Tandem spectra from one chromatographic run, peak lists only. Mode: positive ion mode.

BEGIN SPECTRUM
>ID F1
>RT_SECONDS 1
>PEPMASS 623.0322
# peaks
540.0054=10000
623.0324=9809
477.9883=3987
558.0189=3436
475.9931=2413
393.9695=2222
455.9866=1860
413.9765=1344
415.9734=1338
541.0052=1189
351.9592=1061
331.9530=1057
457.9851=737
289.9447=690
END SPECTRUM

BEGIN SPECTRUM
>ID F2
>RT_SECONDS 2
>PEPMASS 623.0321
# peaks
540.0061=10000
623.0322=9855
477.9881=4341
558.0185=3352
393.9713=2451
475.9932=2157
455.9866=2135
413.9778=1530
415.9738=1472
331.9541=1367
541.0078=1270
289.9453=995
351.9608=877
457.9852=677
END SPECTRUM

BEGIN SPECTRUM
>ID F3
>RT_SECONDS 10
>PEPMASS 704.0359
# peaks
644.0102=10000
602.0274=1688
643.9401=1505
645.0065=875
643.8995=611
155.0386=548
601.9631=510
641.9891=441
697.9595=441
288.7840=428
END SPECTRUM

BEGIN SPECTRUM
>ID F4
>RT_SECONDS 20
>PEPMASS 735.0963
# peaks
114.0661=10000
622.0271=3450
116.0712=1081
115.0688=804
623.0221=479
539.9966=454
282.0588=420
114.0381=400
182.0806=385
183.9630=365
356.1286=365
END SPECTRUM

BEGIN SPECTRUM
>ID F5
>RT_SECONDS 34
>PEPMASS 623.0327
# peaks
623.0330=10000
540.0067=9666
477.9887=4076
558.0176=3531
475.9943=2350
393.9710=1997
455.9879=1932
415.9716=1407
413.9761=1376
331.9549=1270
541.0080=1002
351.9612=1000
289.9418=774
457.9791=738
END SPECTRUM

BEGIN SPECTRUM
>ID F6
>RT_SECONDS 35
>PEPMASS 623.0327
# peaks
540.0039=10000
623.0317=8848
477.9888=3874
558.0184=3014
393.9699=2401
475.9930=2162
455.9872=2094
413.9768=1733
415.9719=1404
541.0077=1069
331.9546=1039
351.9573=783
457.9847=673
289.9440=668
END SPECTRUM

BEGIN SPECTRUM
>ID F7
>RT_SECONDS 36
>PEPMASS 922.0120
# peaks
922.0146=10000
789.9891=798
301.1202=388
677.9897=383
777.9086=317
END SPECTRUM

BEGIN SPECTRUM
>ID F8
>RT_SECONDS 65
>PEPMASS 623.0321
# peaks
540.0043=10000
623.0314=9446
477.9891=4028
558.0179=3433
475.9960=2565
393.9698=2370
455.9890=2082
415.9705=1564
413.9776=1505
331.9558=1293
541.0092=1271
351.9584=1057
457.9810=872
289.9424=744
END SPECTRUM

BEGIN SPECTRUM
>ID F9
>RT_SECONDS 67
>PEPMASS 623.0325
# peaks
540.0058=10000
623.0322=9394
477.9879=3872
558.0178=3313
475.9941=2420
393.9710=2269
455.9869=2054
415.9720=1437
413.9773=1331
541.0074=1070
331.9525=977
351.9629=879
457.9820=724
289.9450=679
END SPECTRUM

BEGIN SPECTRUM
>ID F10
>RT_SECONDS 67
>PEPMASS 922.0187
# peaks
922.0131=10000
677.9570=436
790.0056=399
340.1174=382
301.1351=361
END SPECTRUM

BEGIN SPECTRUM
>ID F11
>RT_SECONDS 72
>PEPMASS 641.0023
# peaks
602.0065=10000
602.9968=2766
287.9503=1941
603.0479=1835
END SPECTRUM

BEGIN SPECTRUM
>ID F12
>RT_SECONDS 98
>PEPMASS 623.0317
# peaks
540.0054=10000
623.0325=9404
477.9891=4062
558.0175=3806
393.9702=2277
475.9936=2171
455.9885=1907
413.9763=1536
541.0099=1428
415.9725=1307
331.9524=1128
351.9602=833
289.9464=729
287.9462=621
END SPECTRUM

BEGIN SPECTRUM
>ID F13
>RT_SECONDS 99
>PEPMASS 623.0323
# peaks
540.0057=10000
623.0328=9372
477.9907=4041
558.0168=3377
475.9924=2399
393.9683=2353
455.9886=1860
415.9726=1312
331.9551=1259
413.9730=1258
541.0100=1207
351.9605=889
289.9419=760
395.9664=508
END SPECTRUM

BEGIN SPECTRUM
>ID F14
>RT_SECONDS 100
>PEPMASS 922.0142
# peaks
922.0115=10000
789.9845=739
486.8141=356
529.7532=337
120.0071=323
206.9387=323
END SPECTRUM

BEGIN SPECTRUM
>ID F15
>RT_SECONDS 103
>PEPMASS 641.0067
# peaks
602.0290=10000
581.9661=1343
602.7869=1194
344.9498=1144
END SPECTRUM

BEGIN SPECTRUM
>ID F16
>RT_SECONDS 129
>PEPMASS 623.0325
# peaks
623.0317=10000
540.0056=9843
477.9879=3482
558.0199=3256
475.9935=2531
393.9715=2128
455.9870=1876
415.9721=1592
541.0078=1384
413.9758=1326
331.9528=1230
351.9618=1036
478.9840=626
287.9492=621
END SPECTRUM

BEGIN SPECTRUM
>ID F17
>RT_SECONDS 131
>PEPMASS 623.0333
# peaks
540.0049=10000
623.0313=9411
477.9888=3637
558.0186=3123
475.9932=2306
455.9869=2164
393.9701=2115
415.9733=1740
413.9759=1533
541.0109=1278
331.9531=1114
351.9588=925
289.9422=835
457.9837=723
END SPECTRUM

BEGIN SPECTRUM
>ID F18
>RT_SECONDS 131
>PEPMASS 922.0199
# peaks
922.0153=10000
790.0046=420
764.6101=403
END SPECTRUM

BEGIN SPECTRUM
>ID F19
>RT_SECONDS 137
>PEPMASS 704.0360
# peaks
644.0134=10000
643.9512=1504
645.0074=1448
602.0250=1309
643.9071=781
454.8961=569
644.8503=569
601.9435=545
END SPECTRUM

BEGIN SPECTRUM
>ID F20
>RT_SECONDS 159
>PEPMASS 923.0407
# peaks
301.0707=10000
302.0760=1478
303.0649=630
END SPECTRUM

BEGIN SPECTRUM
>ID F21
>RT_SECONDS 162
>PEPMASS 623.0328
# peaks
540.0061=10000
623.0323=8794
477.9916=3773
558.0179=3549
475.9933=2391
393.9703=2195
455.9858=2079
413.9781=1655
415.9718=1510
541.0085=1340
331.9540=1083
351.9601=1043
289.9421=879
478.9845=653
END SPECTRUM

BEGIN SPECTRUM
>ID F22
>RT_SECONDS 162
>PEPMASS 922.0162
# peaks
301.0726=10000
922.0168=5747
302.0756=1528
303.0682=520
300.9551=383
204.0870=336
752.1590=317
END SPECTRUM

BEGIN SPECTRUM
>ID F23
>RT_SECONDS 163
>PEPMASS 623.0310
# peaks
540.0066=10000
623.0323=9042
477.9889=3812
558.0178=3540
393.9712=2577
455.9862=2363
475.9947=2266
413.9750=1513
331.9554=1397
415.9738=1382
541.0099=1158
351.9589=1085
289.9420=1010
457.9803=614
END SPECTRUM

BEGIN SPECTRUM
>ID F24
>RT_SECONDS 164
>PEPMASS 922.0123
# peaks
922.0132=10000
301.0717=5723
302.0747=1691
303.0729=645
819.1331=510
621.9968=503
245.1133=484
847.2066=471
868.0422=452
393.1695=445
314.0451=432
547.9799=432
END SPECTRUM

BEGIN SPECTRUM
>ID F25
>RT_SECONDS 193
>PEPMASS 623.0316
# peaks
540.0056=10000
623.0322=8591
477.9893=3821
558.0175=3210
393.9698=2603
475.9948=2318
455.9872=1868
413.9756=1676
415.9735=1442
541.0106=1372
331.9535=1081
289.9419=1000
351.9620=996
457.9858=621
END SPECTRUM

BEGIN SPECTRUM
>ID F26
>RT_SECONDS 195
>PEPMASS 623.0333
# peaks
540.0061=10000
623.0286=8700
477.9873=3875
558.0165=3477
393.9694=2309
475.9919=2226
455.9895=1905
415.9710=1667
413.9737=1285
541.0097=1254
331.9506=1161
289.9436=863
351.9552=743
287.9479=465
END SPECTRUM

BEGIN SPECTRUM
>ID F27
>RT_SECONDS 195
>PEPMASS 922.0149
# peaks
922.0146=10000
597.0716=578
301.0636=547
121.0734=497
253.1368=447
643.9805=423
END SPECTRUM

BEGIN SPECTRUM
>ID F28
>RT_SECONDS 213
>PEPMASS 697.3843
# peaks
215.1369=10000
227.1764=4729
199.1824=2910
216.1376=1677
228.1828=958
266.1229=928
286.1647=869
452.1683=750
441.2845=706
200.1808=698
695.3381=668
213.1309=661
116.0643=623
444.8726=601
END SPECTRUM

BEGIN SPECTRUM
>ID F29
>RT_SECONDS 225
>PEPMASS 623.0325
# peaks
540.0067=10000
623.0328=9042
477.9887=4067
558.0180=3705
455.9887=2698
393.9705=2637
475.9924=2383
413.9772=1526
415.9739=1482
331.9542=1256
541.0093=1247
351.9625=1041
289.9442=778
457.9795=704
END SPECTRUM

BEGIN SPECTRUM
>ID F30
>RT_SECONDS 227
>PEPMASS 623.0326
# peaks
540.0046=10000
623.0297=9207
477.9885=4306
558.0193=3547
393.9693=2801
475.9923=2446
413.9775=1986
455.9895=1791
415.9725=1469
351.9603=1386
541.0123=1272
331.9548=1120
457.9878=765
373.9613=608
END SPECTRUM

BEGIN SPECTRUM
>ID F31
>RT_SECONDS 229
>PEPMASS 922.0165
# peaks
922.0141=10000
741.2142=565
718.2088=541
588.9708=518
630.0876=518
END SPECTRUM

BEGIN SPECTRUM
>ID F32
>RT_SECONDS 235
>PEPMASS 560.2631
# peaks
560.2623=10000
558.2603=714
524.2269=656
558.1931=524
370.1680=427
525.2368=427
105.0729=364
540.1938=354
189.1581=345
140.1399=335
185.1694=330
262.1188=330
223.0753=325
309.1070=325
END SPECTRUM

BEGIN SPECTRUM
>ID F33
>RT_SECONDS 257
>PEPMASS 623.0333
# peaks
623.0325=10000
540.0055=9471
477.9895=3654
558.0187=3392
393.9703=2173
475.9933=1879
455.9885=1853
413.9781=1465
541.0087=1153
415.9737=1113
331.9535=1027
351.9614=859
289.9417=722
457.9828=647
END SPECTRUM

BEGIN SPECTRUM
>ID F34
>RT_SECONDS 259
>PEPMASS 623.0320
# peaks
540.0062=10000
623.0325=9371
477.9887=3631
558.0159=3359
393.9706=2379
475.9919=2268
455.9870=2163
415.9728=1311
413.9774=1259
541.0101=1233
331.9551=1160
351.9597=871
289.9440=695
457.9846=638
END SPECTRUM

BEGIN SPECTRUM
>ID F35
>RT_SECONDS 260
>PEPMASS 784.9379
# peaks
538.2812=10000
462.2664=8481
337.2507=2974
539.2813=2852
463.2654=2676
516.2971=2498
498.2896=2114
520.2720=2076
208.0631=1575
480.2762=1450
413.2656=1124
517.2985=1097
502.2570=1066
540.2798=895
END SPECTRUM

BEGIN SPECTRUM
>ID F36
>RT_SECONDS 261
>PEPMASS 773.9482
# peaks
462.2669=10000
208.0625=3257
516.2987=3232
463.2708=3225
337.2518=3044
498.2858=2532
480.2704=2129
517.3032=1183
464.2636=1051
338.2530=800
499.2874=742
481.2773=392
518.3001=319
END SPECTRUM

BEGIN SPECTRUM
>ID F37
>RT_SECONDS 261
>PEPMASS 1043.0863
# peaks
538.2807=10000
516.2992=5273
462.2631=4060
539.2783=2524
498.2876=2074
517.3045=1864
463.2712=1339
480.2757=1214
1031.5901=1099
1032.5995=990
540.2885=932
518.3050=809
499.2921=557
1033.6174=535
END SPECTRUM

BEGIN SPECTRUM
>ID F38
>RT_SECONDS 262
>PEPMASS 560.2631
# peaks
560.2648=10000
524.2386=402
148.0017=277
554.2439=204
542.2357=182
506.2348=157
527.3234=151
159.1128=147
201.1784=118
522.2159=115
522.2659=114
558.2687=112
500.2037=108
506.2045=104
END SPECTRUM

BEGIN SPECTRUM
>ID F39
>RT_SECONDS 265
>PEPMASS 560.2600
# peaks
560.2662=10000
504.3074=1931
250.1095=1032
524.2473=1032
379.2982=977
209.1305=852
213.1610=848
161.1305=737
159.1141=694
199.1493=673
126.0180=612
175.1488=587
436.3316=583
542.2637=565
END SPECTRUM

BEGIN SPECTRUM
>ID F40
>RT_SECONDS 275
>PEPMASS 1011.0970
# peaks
522.2850=10000
464.2807=8496
482.2935=3896
523.2902=3193
465.2847=2700
500.3051=1177
483.2950=1145
504.2764=1118
524.2896=864
466.2846=844
999.6016=815
501.3078=605
1000.6047=573
484.2941=453
END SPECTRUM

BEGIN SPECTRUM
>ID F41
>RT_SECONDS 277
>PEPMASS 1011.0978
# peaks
522.2849=10000
464.2813=8784
482.2923=3323
523.2900=2993
465.2858=2644
500.3018=1179
504.2737=1177
483.2948=1150
524.2878=1008
466.2834=931
999.6100=811
1000.5984=603
501.3070=405
END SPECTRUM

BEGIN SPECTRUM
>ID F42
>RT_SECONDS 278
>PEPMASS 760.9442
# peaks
464.2805=10000
522.2838=6509
465.2846=3027
504.2745=2769
486.2640=2534
523.2891=2008
482.2938=1372
505.2780=1053
466.2812=964
487.2682=712
483.2945=497
524.2842=493
148.0036=464
339.2694=433
END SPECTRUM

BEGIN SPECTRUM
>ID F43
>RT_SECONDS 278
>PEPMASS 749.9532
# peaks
464.2810=10000
465.2840=3284
482.2926=1214
466.2813=996
483.2959=393
339.2687=362
END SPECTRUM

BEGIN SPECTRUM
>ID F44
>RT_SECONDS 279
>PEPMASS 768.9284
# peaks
464.2831=10000
522.2863=3914
465.2853=2786
486.2680=2147
504.2706=1621
523.2891=1031
502.2321=878
482.2932=844
466.2746=656
544.2651=625
487.2653=446
339.2584=435
201.1656=406
483.2994=398
END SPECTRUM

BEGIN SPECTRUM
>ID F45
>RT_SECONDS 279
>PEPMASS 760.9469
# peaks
464.2807=10000
522.2854=6265
504.2750=2896
465.2842=2832
486.2641=2766
523.2864=1819
482.2951=1373
466.2795=953
505.2770=939
487.2670=845
524.2881=538
483.2953=397
500.3007=353
148.0032=338
END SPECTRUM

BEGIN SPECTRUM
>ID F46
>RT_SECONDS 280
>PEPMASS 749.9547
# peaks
464.2809=10000
465.2854=3147
482.2906=1104
466.2845=876
339.2675=453
483.2924=384
END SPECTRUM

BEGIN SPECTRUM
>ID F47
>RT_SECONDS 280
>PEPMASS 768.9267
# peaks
464.2808=10000
522.2861=5322
465.2846=3633
504.2740=2600
486.2664=2062
523.2899=1215
502.2286=922
466.2848=735
339.2712=682
544.2626=588
208.0649=501
482.2958=497
487.2649=493
505.2779=493
END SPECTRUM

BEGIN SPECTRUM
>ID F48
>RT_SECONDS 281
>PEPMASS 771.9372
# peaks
522.2842=10000
464.2802=8311
504.2777=4094
523.2878=3345
486.2666=3081
465.2831=2993
524.2856=930
544.2673=875
502.2259=838
466.2820=833
487.2716=766
505.2812=745
201.1630=556
339.2532=475
END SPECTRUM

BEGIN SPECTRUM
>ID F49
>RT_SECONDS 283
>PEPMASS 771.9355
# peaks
522.2864=10000
464.2824=7905
504.2770=3442
523.2849=2764
486.2667=2637
465.2848=2573
466.2789=1266
505.2798=1190
544.2714=1187
487.2600=769
524.2789=553
482.2874=535
339.2645=451
506.2736=424
END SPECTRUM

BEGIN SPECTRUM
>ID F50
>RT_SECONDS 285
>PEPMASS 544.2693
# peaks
544.2675=10000
542.2391=335
526.2708=298
524.2283=157
173.1386=156
541.2437=151
528.2578=123
509.2495=120
508.2260=116
506.2236=112
159.1191=109
494.0147=109
201.1185=100
526.2255=99
END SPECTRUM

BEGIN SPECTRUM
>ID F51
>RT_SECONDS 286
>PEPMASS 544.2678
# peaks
544.2675=10000
148.0039=228
542.2407=184
526.2551=172
526.2117=130
339.2607=123
524.2407=120
527.2632=112
508.2478=103
506.3295=91
327.1726=89
242.0067=86
541.2269=86
538.2208=83
END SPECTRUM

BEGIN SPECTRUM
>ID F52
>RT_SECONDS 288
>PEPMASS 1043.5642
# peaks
544.2675=10000
545.2701=3342
522.2885=2979
464.2799=1555
1043.5490=1204
544.1873=1194
546.2761=978
504.2766=816
523.3008=650
482.2928=584
466.2946=481
486.2691=428
508.3180=398
465.2799=375
END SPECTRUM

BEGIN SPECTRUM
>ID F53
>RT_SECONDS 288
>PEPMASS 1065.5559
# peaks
544.2656=10000
1065.5488=6885
545.2689=3618
522.2642=2117
523.2888=1375
544.2003=1156
566.2746=1094
1061.5275=1047
1059.5674=914
1060.5361=891
1063.5375=719
546.2378=687
504.2618=625
1060.4822=625
END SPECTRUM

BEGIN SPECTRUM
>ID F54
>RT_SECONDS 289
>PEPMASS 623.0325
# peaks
540.0058=10000
623.0330=9217
477.9878=4138
558.0156=3779
393.9715=3059
475.9960=2630
455.9846=2045
413.9765=1788
415.9726=1610
331.9542=1481
541.0103=1399
351.9591=1049
289.9420=784
457.9771=684
END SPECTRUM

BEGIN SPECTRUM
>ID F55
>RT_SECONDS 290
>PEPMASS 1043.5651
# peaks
544.2670=10000
545.2743=3591
522.2809=1351
546.2621=965
504.2717=811
544.1617=687
600.2991=540
464.2641=517
464.2381=405
544.1235=390
560.2773=355
508.3056=351
547.2691=344
465.2489=336
END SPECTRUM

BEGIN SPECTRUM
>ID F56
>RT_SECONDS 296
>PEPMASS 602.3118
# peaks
602.3071=10000
600.2952=531
544.2698=329
597.2810=151
566.2870=146
548.2808=139
599.2760=135
596.3192=126
565.2773=115
567.2858=110
157.1021=108
159.1265=103
545.2621=103
142.9396=99
END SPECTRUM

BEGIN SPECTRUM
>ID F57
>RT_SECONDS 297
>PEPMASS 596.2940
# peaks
596.2931=10000
578.2822=1077
594.2732=1006
148.0050=887
526.2947=828
560.2650=800
579.2737=463
554.2556=435
561.2667=407
579.2313=393
527.2785=389
562.2783=389
544.3155=368
558.2681=361
END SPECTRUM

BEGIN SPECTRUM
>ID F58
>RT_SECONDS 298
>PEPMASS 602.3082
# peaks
600.2913=10000
602.3047=5278
195.9653=502
298.0314=432
544.2599=324
END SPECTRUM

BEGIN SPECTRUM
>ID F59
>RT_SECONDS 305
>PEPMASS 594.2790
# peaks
594.2776=10000
140.0657=1919
576.2640=1814
558.2692=1809
148.0040=844
577.2695=611
536.1730=542
450.2635=451
578.2806=451
199.9919=424
540.2721=419
475.3209=415
383.3326=406
217.9863=396
END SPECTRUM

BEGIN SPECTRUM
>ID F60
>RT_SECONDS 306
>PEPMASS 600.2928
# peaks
600.2948=10000
544.2930=550
544.2589=387
538.2399=381
598.2902=371
519.8798=259
597.7976=244
560.2551=240
317.1643=237
475.3382=234
536.2429=234
564.2094=222
298.0045=219
596.3068=215
END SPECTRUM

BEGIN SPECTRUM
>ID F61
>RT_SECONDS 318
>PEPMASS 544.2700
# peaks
147.1180=10000
189.0249=8721
134.9978=7744
147.9997=7645
200.9509=7352
114.0634=7059
149.1282=7059
261.1172=7059
107.0535=6960
394.1060=6667
126.0255=6568
230.1180=6568
END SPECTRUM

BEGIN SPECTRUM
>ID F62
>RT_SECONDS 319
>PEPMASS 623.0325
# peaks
540.0051=10000
623.0323=9178
477.9889=4441
558.0153=3750
475.9956=2684
393.9685=2383
455.9896=2054
415.9739=1701
413.9748=1623
541.0078=1405
351.9608=1065
331.9523=1036
457.9785=776
478.9834=719
END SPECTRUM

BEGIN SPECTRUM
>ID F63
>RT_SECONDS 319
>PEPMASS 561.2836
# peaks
148.0045=10000
142.9350=9448
528.3097=8926
526.2943=7290
561.2830=2896
522.2658=2617
540.2620=2500
527.2880=1858
441.3187=1548
522.2178=1355
544.2822=1161
528.2275=1122
231.1757=774
274.1552=759
END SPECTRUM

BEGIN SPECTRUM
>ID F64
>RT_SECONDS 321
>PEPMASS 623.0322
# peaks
540.0067=10000
623.0326=8544
477.9896=4752
558.0167=3931
475.9940=2892
393.9685=2314
413.9756=1950
455.9861=1945
331.9562=1587
415.9724=1545
541.0095=1275
457.9828=931
351.9608=900
290.9282=689
END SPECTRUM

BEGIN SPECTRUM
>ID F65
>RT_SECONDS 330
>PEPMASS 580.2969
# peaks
580.2952=10000
562.2933=3772
544.2859=1210
563.3027=844
578.2665=745
542.3331=714
545.2834=646
544.2117=577
561.2606=499
564.2860=461
542.2809=403
147.9738=396
526.2999=297
145.1037=290
END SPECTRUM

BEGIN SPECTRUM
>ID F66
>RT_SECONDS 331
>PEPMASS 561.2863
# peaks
148.0027=10000
528.3092=8921
142.9380=4150
561.2837=1410
526.2916=1149
529.3167=716
441.3270=522
506.3352=519
527.3062=498
546.3044=479
328.1437=458
403.2752=446
402.3040=430
459.3412=421
END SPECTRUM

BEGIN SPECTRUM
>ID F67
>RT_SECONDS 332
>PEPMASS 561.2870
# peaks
148.0031=10000
528.3117=7153
142.9393=3464
561.2842=1813
526.2795=1361
380.1831=831
546.3102=831
402.3138=670
255.2138=617
328.1592=578
505.2290=544
529.3107=535
465.2798=474
354.1730=461
END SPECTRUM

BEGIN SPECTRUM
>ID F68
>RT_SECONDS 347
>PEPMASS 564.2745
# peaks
564.2721=10000
507.2485=2961
184.0749=2471
528.3181=1484
147.9981=1384
104.1043=972
508.2449=928
146.9837=770
184.0423=618
361.2724=535
562.2569=502
311.1226=405
125.0029=340
159.0320=340
END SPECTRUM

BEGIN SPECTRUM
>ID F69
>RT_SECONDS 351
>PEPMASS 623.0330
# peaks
540.0063=10000
623.0337=9223
477.9908=4223
558.0159=3476
393.9707=2909
475.9939=2662
331.9538=1810
413.9743=1808
455.9850=1710
415.9699=1647
541.0119=1147
289.9435=1024
457.9892=985
351.9593=916
END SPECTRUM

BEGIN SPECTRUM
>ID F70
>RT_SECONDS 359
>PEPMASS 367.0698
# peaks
327.0780=10000
343.0215=3127
251.0442=3059
248.9835=2598
233.0308=2313
325.0077=2158
328.0778=2122
266.9950=1920
153.0718=1740
229.0991=1077
228.1009=1020
344.0257=931
361.0358=931
326.9973=849
END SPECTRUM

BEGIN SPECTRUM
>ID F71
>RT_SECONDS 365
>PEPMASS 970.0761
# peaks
349.0581=10000
644.0152=3936
350.0599=2119
645.0116=1083
643.9429=593
348.9933=509
367.0751=471
351.0677=455
END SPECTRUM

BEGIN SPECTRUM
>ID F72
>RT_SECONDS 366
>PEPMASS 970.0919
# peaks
349.0601=10000
644.0084=2883
350.0592=2156
645.0020=818
367.0504=710
350.0086=691
351.0675=334
END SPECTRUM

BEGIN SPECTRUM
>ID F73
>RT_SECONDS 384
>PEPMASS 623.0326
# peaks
540.0061=10000
623.0330=8292
477.9883=3916
558.0179=3338
393.9671=2398
475.9963=2166
455.9854=1906
413.9762=1630
331.9526=1589
415.9700=1521
541.0094=1346
301.1406=1303
351.9632=1014
353.9539=591
END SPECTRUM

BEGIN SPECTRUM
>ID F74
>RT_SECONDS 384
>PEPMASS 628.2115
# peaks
301.1399=10000
302.1437=2698
349.0551=1609
301.0817=609
350.0611=307
END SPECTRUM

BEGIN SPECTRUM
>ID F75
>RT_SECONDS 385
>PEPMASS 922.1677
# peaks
301.1396=10000
302.1438=1735
644.0179=379
342.1621=309
301.0142=303
END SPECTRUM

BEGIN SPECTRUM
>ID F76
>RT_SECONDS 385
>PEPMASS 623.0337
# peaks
623.0312=10000
540.0062=9262
477.9926=4164
558.0143=3183
393.9717=2212
455.9862=2076
413.9735=1738
475.9935=1550
415.9713=1461
301.1412=1276
331.9533=1194
541.0049=1142
289.9455=1013
351.9631=889
END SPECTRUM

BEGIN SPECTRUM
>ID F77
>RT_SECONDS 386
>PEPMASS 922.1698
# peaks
301.1415=10000
302.1425=2240
643.9976=552
303.1508=375
645.0098=303
END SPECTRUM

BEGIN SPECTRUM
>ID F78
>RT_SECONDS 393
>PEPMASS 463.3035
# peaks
294.3156=10000
312.3292=2012
312.3051=1556
392.2936=1372
295.3097=950
123.1143=942
155.0082=942
337.1672=862
98.0944=838
111.0395=830
200.0777=734
341.1623=710
136.0188=703
97.1066=662
END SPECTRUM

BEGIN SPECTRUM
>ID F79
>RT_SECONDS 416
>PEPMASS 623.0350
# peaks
623.0338=10000
540.0040=9398
477.9858=4086
558.0192=3584
393.9691=2783
455.9875=2164
475.9926=2018
415.9702=1821
413.9730=1701
541.0078=1357
351.9568=1316
331.9493=1235
289.9384=1168
457.9819=859
END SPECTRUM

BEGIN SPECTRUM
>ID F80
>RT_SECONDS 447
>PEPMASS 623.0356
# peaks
540.0059=10000
623.0292=8707
558.0141=3800
477.9869=3624
475.9916=3218
393.9673=2895
455.9884=2181
413.9777=1759
415.9753=1476
541.0135=1365
331.9542=1362
289.9473=1070
351.9588=822
391.9763=797
END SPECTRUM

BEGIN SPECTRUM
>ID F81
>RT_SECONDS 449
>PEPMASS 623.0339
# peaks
623.0303=10000
540.0034=8800
477.9875=3722
558.0143=3262
455.9879=2623
393.9702=2351
475.9904=2204
331.9574=1877
413.9755=1421
415.9662=1369
351.9585=1173
541.0089=1084
289.9414=985
287.9497=810
END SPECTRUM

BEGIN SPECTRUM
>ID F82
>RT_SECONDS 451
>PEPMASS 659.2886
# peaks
200.9517=10000
190.9120=8876
204.0996=7568
337.0898=7476
END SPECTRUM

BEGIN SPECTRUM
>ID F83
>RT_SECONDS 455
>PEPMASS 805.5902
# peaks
184.0708=10000
745.5085=2571
146.9741=1517
185.0798=1229
196.0709=1077
624.5789=812
599.5425=773
621.5195=764
748.5588=739
625.5512=695
748.5151=676
622.5259=666
625.5086=563
805.5841=465
END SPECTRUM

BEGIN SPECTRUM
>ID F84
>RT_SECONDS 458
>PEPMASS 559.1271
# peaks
559.1327=10000
181.0619=353
216.9522=333
238.5556=333
END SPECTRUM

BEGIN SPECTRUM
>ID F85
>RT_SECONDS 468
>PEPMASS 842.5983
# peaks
184.0714=10000
226.9529=1996
783.5418=1554
200.9529=1137
659.5251=783
184.0387=752
842.5926=745
656.6058=701
784.5458=638
146.9852=613
840.6896=606
183.1138=587
125.0013=556
158.9605=537
END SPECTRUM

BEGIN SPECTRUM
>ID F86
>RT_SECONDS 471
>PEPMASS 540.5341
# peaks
540.5273=10000
256.2621=8086
200.9507=4783
311.2916=3889
284.2896=2166
283.2578=1896
257.2676=1566
283.2328=1089
285.2919=984
312.3046=954
312.2607=679
336.9380=557
168.9862=532
282.2840=526
END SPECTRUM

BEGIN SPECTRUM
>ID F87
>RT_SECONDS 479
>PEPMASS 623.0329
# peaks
540.0048=10000
623.0317=8269
477.9904=5008
558.0159=4057
393.9702=2933
541.0091=2242
413.9832=2199
455.9909=2166
475.9947=2155
415.9717=1661
331.9524=1332
351.9619=1292
373.9660=1152
457.9818=1054
END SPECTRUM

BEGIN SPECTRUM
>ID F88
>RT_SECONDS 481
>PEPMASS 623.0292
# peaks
623.0345=10000
540.0064=9130
477.9933=3954
558.0154=3715
393.9712=2498
413.9742=2257
455.9922=2069
415.9743=1798
475.9997=1587
331.9561=1367
539.9166=1175
541.0001=1138
289.9471=956
125.9896=919
END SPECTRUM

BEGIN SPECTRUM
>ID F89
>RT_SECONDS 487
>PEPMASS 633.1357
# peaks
226.9511=10000
199.0200=3558
294.8817=2668
363.8597=2500
629.3876=2458
271.1402=2224
362.9268=2160
252.8669=2139
200.9570=2096
485.2717=1843
200.9313=1779
312.0329=1715
294.8588=1568
252.2509=1525
END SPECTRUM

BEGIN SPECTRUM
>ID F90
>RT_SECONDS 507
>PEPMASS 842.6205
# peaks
184.0721=10000
226.9509=4014
783.5290=2529
200.9534=2515
662.5817=2142
146.9823=1696
786.5681=1593
362.9167=1331
378.9102=1257
216.9230=1177
368.8872=1147
336.9226=1125
158.9538=1111
185.0712=987
END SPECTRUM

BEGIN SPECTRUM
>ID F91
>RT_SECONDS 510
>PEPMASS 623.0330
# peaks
623.0352=10000
540.0095=9106
558.0188=4438
477.9904=3404
475.9954=3108
393.9692=2930
455.9923=2206
331.9560=2083
415.9742=1852
541.0074=1713
413.9753=1638
395.9632=1167
351.9515=1128
329.9464=914
END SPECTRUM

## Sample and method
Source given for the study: animalia
MS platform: maXis
Preparation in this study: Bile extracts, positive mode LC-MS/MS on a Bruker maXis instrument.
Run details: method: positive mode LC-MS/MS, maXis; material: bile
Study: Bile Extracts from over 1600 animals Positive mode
